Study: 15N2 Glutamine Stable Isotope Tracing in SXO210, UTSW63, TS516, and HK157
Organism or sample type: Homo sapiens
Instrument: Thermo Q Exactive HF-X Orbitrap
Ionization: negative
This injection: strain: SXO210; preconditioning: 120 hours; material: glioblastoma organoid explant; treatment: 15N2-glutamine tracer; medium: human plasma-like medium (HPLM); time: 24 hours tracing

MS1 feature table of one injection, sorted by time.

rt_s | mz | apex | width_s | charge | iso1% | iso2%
203 | 322.223 | 1.3e5 | 15 | - | - | -
203 | 323.168 | 1.2e5 | 26 | - | - | -
203 | 155.947 | 1.2e5 | 73 | - | - | -
203 | 363.221 | 1.1e5 | 7 | - | - | -
203 | 132.929 | 1.0e5 | 6 | - | - | -
203 | 255.124 | 8.4e4 | 8 | - | - | -
203 | 231.123 | 7.6e4 | 8 | - | - | -
204 | 391.285 | 6.0e5 | 10 | 1 | 28 | -
204 | 335.223 | 5.4e5 | 13 | 1 | 27 | -
204 | 254.080 | 4.9e5 | 9 | - | - | -
204 | 165.055 | 4.7e5 | 9 | - | - | -
204 | 187.061 | 4.5e5 | 18 | - | - | -
204 | 483.151 | 4.1e5 | 11 | 1 | 29 | -
204 | 248.152 | 4.0e5 | 10 | - | - | -
204 | 179.035 | 4.0e5 | 11 | - | - | -
204 | 371.244 | 3.9e5 | 10 | - | - | -
204 | 110.025 | 3.6e5 | 10 | - | - | -
204 | 259.118 | 3.4e5 | 13 | - | - | -
204 | 225.205 | 3.3e5 | 9 | - | - | -
204 | 169.087 | 3.3e5 | 19 | - | - | -
204 | 248.009 | 2.9e5 | 11 | 2 | 43 | -
204 | 473.145 | 2.8e5 | 11 | - | - | -
204 | 237.077 | 2.6e5 | 8 | - | - | -
204 | 248.087 | 2.4e5 | 10 | - | - | -
204 | 183.102 | 2.3e5 | 7 | - | - | -
204 | 291.160 | 2.2e5 | 11 | - | - | -
204 | 193.050 | 2.1e5 | 11 | - | - | -
204 | 135.916 | 2.0e5 | 11 | - | - | -
204 | 187.134 | 1.9e5 | 10 | - | - | -
204 | 118.030 | 1.8e5 | 14 | - | - | -
204 | 141.092 | 1.8e5 | 15 | - | - | -
204 | 203.092 | 1.8e5 | 13 | - | - | -
204 | 248.586 | 1.6e5 | 7 | - | - | -
204 | 225.077 | 1.6e5 | 16 | - | - | -
204 | 457.150 | 1.3e5 | 10 | - | - | -
204 | 139.076 | 1.2e5 | 11 | - | - | -
204 | 215.129 | 1.1e5 | 25 | - | - | -
204 | 215.056 | 1.1e5 | 15 | - | - | -
204 | 191.071 | 1.0e5 | 13 | - | - | -
204 | 126.905 | 1.0e5 | 18 | - | - | -
204 | 385.259 | 9.8e4 | 7 | - | - | -
204 | 169.050 | 9.7e4 | 19 | - | - | -
204 | 76.958 | 9.5e4 | 14 | - | - | -
204 | 386.182 | 9.2e4 | 16 | - | - | -
206 | 173.118 | 6.9e5 | 15 | - | - | -
206 | 135.045 | 5.5e5 | 10 | - | - | -
206 | 229.155 | 5.0e5 | 8 | - | - | -
206 | 163.040 | 4.6e5 | 13 | - | - | -
206 | 203.056 | 4.4e5 | 7 | - | - | -
206 | 125.061 | 4.0e5 | 9 | - | - | -
206 | 142.957 | 3.5e5 | 11 | - | - | -
206 | 349.202 | 3.5e5 | 11 | - | - | -
206 | 149.024 | 3.4e5 | 10 | - | - | -
206 | 123.056 | 3.0e5 | 10 | - | - | -
206 | 235.062 | 2.1e5 | 6 | - | - | -
206 | 127.040 | 2.1e5 | 14 | - | - | -
206 | 129.019 | 1.9e5 | 40 | - | - | -
206 | 248.057 | 1.9e5 | 40 | - | - | -
206 | 155.071 | 1.8e5 | 31 | - | - | -
206 | 135.942 | 1.7e5 | 18 | - | - | -
206 | 172.098 | 1.7e5 | 9 | - | - | -
206 | 156.066 | 1.6e5 | 35 | - | - | -
206 | 285.098 | 1.6e5 | 9 | - | - | -
206 | 539.333 | 1.5e5 | 8 | - | - | -
206 | 137.035 | 1.5e5 | 45 | - | - | -
206 | 141.056 | 1.4e5 | 17 | - | - | -
206 | 152.071 | 1.2e5 | 16 | - | - | -
206 | 313.238 | 1.1e5 | 5 | - | - | -
206 | 257.139 | 1.0e5 | 19 | - | - | -
206 | 449.291 | 9.4e4 | 6 | - | - | -
206 | 181.087 | 7.7e4 | 13 | - | - | -
207 | 92.050 | 7.5e5 | 7 | - | - | -
207 | 189.113 | 5.9e5 | 8 | - | - | -
207 | 201.077 | 5.8e5 | 14 | - | - | -
207 | 180.046 | 4.4e5 | 8 | - | - | -
207 | 75.009 | 4.0e5 | 22 | - | - | -
207 | 245.103 | 3.9e5 | 10 | - | - | -
207 | 240.064 | 3.2e5 | 11 | - | - | -
207 | 320.135 | 2.9e5 | 14 | - | - | -
207 | 491.156 | 2.4e5 | 13 | - | - | -
207 | 445.296 | 2.3e5 | 13 | - | - | -
207 | 201.113 | 2.1e5 | 11 | - | - | -
207 | 357.228 | 2.0e5 | 10 | - | - | -
207 | 439.119 | 2.0e5 | 8 | - | - | -
207 | 144.066 | 2.0e5 | 9 | - | - | -
207 | 242.049 | 1.9e5 | 9 | - | - | -
207 | 244.155 | 1.9e5 | 9 | - | - | -
207 | 133.087 | 1.8e5 | 6 | - | - | -
207 | 273.134 | 1.8e5 | 9 | - | - | -
207 | 217.108 | 1.8e5 | 13 | - | - | -
207 | 127.076 | 1.7e5 | 21 | - | - | -
207 | 147.066 | 1.7e5 | 11 | - | - | -
207 | 78.959 | 1.7e5 | 16 | - | - | -
207 | 152.038 | 1.7e5 | 6 | - | - | -
207 | 135.948 | 1.7e5 | 15 | - | - | -
207 | 243.123 | 1.6e5 | 13 | - | - | -
207 | 197.049 | 1.5e5 | 10 | - | - | -
207 | 385.172 | 1.3e5 | 8 | - | - | -
207 | 186.113 | 1.2e5 | 15 | - | - | -
207 | 254.103 | 1.2e5 | 10 | - | - | -
